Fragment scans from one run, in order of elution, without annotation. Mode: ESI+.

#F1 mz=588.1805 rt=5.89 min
m_z=59.0611, abundance=13; m_z=158.0601, abundance=13; m_z=159.0681, abundance=8; m_z=174.0546, abundance=5; m_z=178.8427, abundance=4; m_z=274.0864, abundance=9; m_z=278.0809, abundance=5; m_z=302.0814, abundance=11; m_z=320.0919, abundance=35; m_z=378.1463, abundance=23; m_z=396.1553, abundance=24; m_z=405.8570, abundance=4; m_z=586.6790, abundance=4; m_z=588.1824, abundance=100

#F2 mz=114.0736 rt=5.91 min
m_z=62.0246, abundance=5; m_z=71.0298, abundance=14; m_z=72.0815, abundance=5; m_z=72.9378, abundance=63; m_z=73.0474, abundance=81; m_z=79.0548, abundance=4; m_z=90.9481, abundance=17; m_z=91.0012, abundance=9; m_z=91.0579, abundance=100; m_z=96.0812, abundance=5

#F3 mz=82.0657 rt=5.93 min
m_z=53.0029, abundance=26; m_z=62.0245, abundance=40; m_z=71.0298, abundance=100; m_z=80.0350, abundance=5; m_z=82.0658, abundance=4

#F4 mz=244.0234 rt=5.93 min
m_z=71.0018, abundance=5; m_z=82.0143, abundance=12; m_z=100.0246, abundance=14; m_z=122.0196, abundance=6; m_z=143.1020, abundance=5; m_z=148.9767, abundance=5; m_z=161.9706, abundance=7; m_z=179.9812, abundance=100; m_z=193.0018, abundance=5; m_z=197.9917, abundance=76; m_z=202.8950, abundance=8; m_z=202.9966, abundance=16; m_z=219.8651, abundance=8; m_z=220.9057, abundance=14

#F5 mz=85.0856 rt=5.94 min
m_z=56.5394, abundance=14; m_z=56.7095, abundance=15; m_z=58.0659, abundance=100; m_z=59.1294, abundance=15; m_z=69.0706, abundance=62; m_z=70.7233, abundance=14; m_z=71.0736, abundance=25

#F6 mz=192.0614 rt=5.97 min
m_z=99.0037, abundance=21; m_z=100.0250, abundance=5; m_z=110.0091, abundance=31; m_z=110.0131, abundance=4; m_z=123.9647, abundance=9; m_z=126.9985, abundance=13; m_z=128.0195, abundance=100; m_z=132.0037, abundance=9; m_z=146.0299, abundance=10; m_z=147.9913, abundance=4; m_z=150.0145, abundance=24; m_z=151.0245, abundance=6; m_z=169.0347, abundance=10

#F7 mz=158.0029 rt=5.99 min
m_z=78.9976, abundance=9; m_z=97.0081, abundance=14; m_z=106.9924, abundance=79; m_z=111.9685, abundance=6; m_z=125.0028, abundance=100; m_z=158.0028, abundance=5

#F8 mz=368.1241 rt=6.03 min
m_z=81.9521, abundance=6; m_z=217.2671, abundance=9; m_z=220.0753, abundance=7; m_z=230.7990, abundance=6; m_z=246.0546, abundance=6; m_z=248.0708, abundance=10; m_z=254.0813, abundance=5; m_z=264.0658, abundance=8; m_z=266.0806, abundance=21; m_z=274.0493, abundance=6; m_z=292.0605, abundance=21; m_z=309.0875, abundance=10; m_z=310.0710, abundance=100; m_z=368.1244, abundance=89

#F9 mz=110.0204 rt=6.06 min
m_z=77.9994, abundance=75; m_z=87.0046, abundance=100

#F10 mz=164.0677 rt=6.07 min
m_z=82.0144, abundance=41; m_z=90.0424, abundance=6; m_z=100.0248, abundance=100; m_z=105.0701, abundance=9; m_z=106.0737, abundance=12; m_z=108.0527, abundance=5; m_z=118.0355, abundance=26; m_z=122.0194, abundance=48; m_z=123.0405, abundance=11; m_z=135.0443, abundance=6; m_z=136.0475, abundance=56; m_z=140.0301, abundance=4; m_z=141.0508, abundance=9; m_z=146.0318, abundance=46

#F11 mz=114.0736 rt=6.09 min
m_z=71.0298, abundance=8; m_z=72.9378, abundance=26; m_z=73.0475, abundance=84; m_z=90.9483, abundance=9; m_z=91.0012, abundance=7; m_z=91.0580, abundance=100

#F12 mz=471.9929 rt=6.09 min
m_z=66.8877, abundance=5; m_z=93.9971, abundance=5; m_z=143.0819, abundance=5; m_z=145.0281, abundance=7; m_z=163.0390, abundance=100; m_z=183.1308, abundance=5; m_z=216.2110, abundance=14; m_z=264.9391, abundance=5; m_z=275.9715, abundance=42; m_z=367.4321, abundance=5; m_z=439.8358, abundance=5

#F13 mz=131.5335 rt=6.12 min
m_z=56.0339, abundance=5; m_z=73.0474, abundance=7; m_z=78.9996, abundance=10; m_z=79.0183, abundance=12; m_z=88.0049, abundance=100; m_z=93.0368, abundance=7; m_z=97.0101, abundance=10; m_z=99.0037, abundance=39; m_z=104.0090, abundance=9; m_z=115.9643, abundance=18; m_z=122.0196, abundance=86

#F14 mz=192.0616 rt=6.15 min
m_z=82.0143, abundance=8; m_z=86.9932, abundance=7; m_z=100.0248, abundance=6; m_z=110.0091, abundance=27; m_z=123.9645, abundance=5; m_z=128.0195, abundance=100; m_z=146.0299, abundance=12; m_z=150.0144, abundance=5; m_z=151.0238, abundance=4; m_z=151.0351, abundance=4; m_z=166.9871, abundance=4; m_z=168.9402, abundance=4; m_z=169.0350, abundance=14

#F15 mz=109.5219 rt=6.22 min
m_z=77.9994, abundance=72; m_z=87.0046, abundance=100

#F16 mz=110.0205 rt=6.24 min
m_z=77.9994, abundance=78; m_z=87.0046, abundance=100

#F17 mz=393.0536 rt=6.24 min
m_z=163.0389, abundance=35; m_z=185.0210, abundance=15; m_z=233.0269, abundance=100

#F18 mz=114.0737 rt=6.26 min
m_z=71.0298, abundance=9; m_z=72.9378, abundance=18; m_z=73.0475, abundance=86; m_z=90.9481, abundance=6; m_z=91.0012, abundance=6; m_z=91.0579, abundance=100; m_z=114.0737, abundance=4

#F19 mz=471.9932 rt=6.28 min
m_z=77.0262, abundance=5; m_z=98.1038, abundance=5; m_z=135.0448, abundance=7; m_z=163.0391, abundance=100; m_z=216.2065, abundance=10; m_z=234.9692, abundance=6; m_z=251.9715, abundance=9; m_z=275.9716, abundance=47; m_z=302.3436, abundance=6; m_z=316.7407, abundance=6; m_z=399.3061, abundance=7; m_z=442.3284, abundance=6; m_z=456.9474, abundance=5

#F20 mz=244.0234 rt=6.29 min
m_z=82.0144, abundance=11; m_z=100.0247, abundance=16; m_z=123.9526, abundance=4; m_z=128.9511, abundance=6; m_z=130.9666, abundance=7; m_z=133.9746, abundance=10; m_z=145.9336, abundance=5; m_z=161.9708, abundance=5; m_z=174.9763, abundance=6; m_z=179.9811, abundance=100; m_z=197.9921, abundance=55; m_z=202.9972, abundance=15; m_z=221.0076, abundance=8; m_z=225.9955, abundance=6

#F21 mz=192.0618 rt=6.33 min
m_z=68.9828, abundance=5; m_z=82.0143, abundance=5; m_z=100.0248, abundance=6; m_z=110.0091, abundance=24; m_z=123.9647, abundance=8; m_z=128.0195, abundance=100; m_z=146.0300, abundance=9; m_z=160.0505, abundance=9; m_z=166.9879, abundance=4; m_z=168.9402, abundance=4; m_z=169.0346, abundance=12

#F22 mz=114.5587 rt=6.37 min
m_z=62.0245, abundance=8; m_z=69.0707, abundance=5; m_z=71.0298, abundance=32; m_z=73.0475, abundance=90; m_z=74.0471, abundance=13; m_z=74.0509, abundance=7; m_z=91.0579, abundance=100; m_z=92.0575, abundance=12; m_z=92.0614, abundance=7

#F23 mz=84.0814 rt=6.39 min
m_z=53.0029, abundance=60; m_z=55.0261, abundance=26; m_z=56.0502, abundance=49; m_z=59.0549, abundance=28; m_z=74.8815, abundance=25; m_z=84.0813, abundance=100

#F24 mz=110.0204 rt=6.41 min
m_z=77.9994, abundance=82; m_z=87.0046, abundance=100

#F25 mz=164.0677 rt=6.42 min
m_z=82.0144, abundance=46; m_z=100.0249, abundance=100; m_z=106.0735, abundance=5; m_z=118.0352, abundance=27; m_z=123.0407, abundance=7; m_z=136.0476, abundance=18; m_z=141.0510, abundance=9; m_z=146.0319, abundance=15

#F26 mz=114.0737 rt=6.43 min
m_z=71.0297, abundance=6; m_z=72.9378, abundance=18; m_z=73.0475, abundance=88; m_z=90.9481, abundance=5; m_z=91.0011, abundance=5; m_z=91.0579, abundance=100

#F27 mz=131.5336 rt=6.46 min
m_z=70.0658, abundance=4; m_z=73.0473, abundance=4; m_z=78.9996, abundance=14; m_z=79.0184, abundance=15; m_z=88.0048, abundance=100; m_z=97.0101, abundance=14; m_z=99.0038, abundance=17; m_z=99.9697, abundance=5; m_z=104.0090, abundance=8; m_z=115.9643, abundance=9; m_z=122.0196, abundance=40

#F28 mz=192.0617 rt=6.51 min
m_z=82.0143, abundance=7; m_z=100.0246, abundance=9; m_z=110.0091, abundance=33; m_z=123.9644, abundance=7; m_z=128.0195, abundance=100; m_z=146.0298, abundance=10; m_z=151.0351, abundance=5; m_z=168.9398, abundance=5; m_z=169.0349, abundance=12

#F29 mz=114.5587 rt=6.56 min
m_z=62.0244, abundance=10; m_z=69.0704, abundance=10; m_z=71.0298, abundance=29; m_z=73.0475, abundance=92; m_z=74.0470, abundance=13; m_z=74.0507, abundance=8; m_z=91.0011, abundance=6; m_z=91.0579, abundance=100; m_z=92.0574, abundance=14; m_z=92.0612, abundance=9

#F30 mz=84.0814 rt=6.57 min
m_z=56.0502, abundance=61; m_z=63.9145, abundance=18; m_z=84.0814, abundance=100

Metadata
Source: Gossypium
Instrument: Q Exactive
Preparation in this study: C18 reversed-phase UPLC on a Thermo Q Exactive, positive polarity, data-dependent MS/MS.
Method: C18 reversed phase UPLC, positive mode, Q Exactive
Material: cotton leaves
Data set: Massive Cotton pos gutcontent faeces
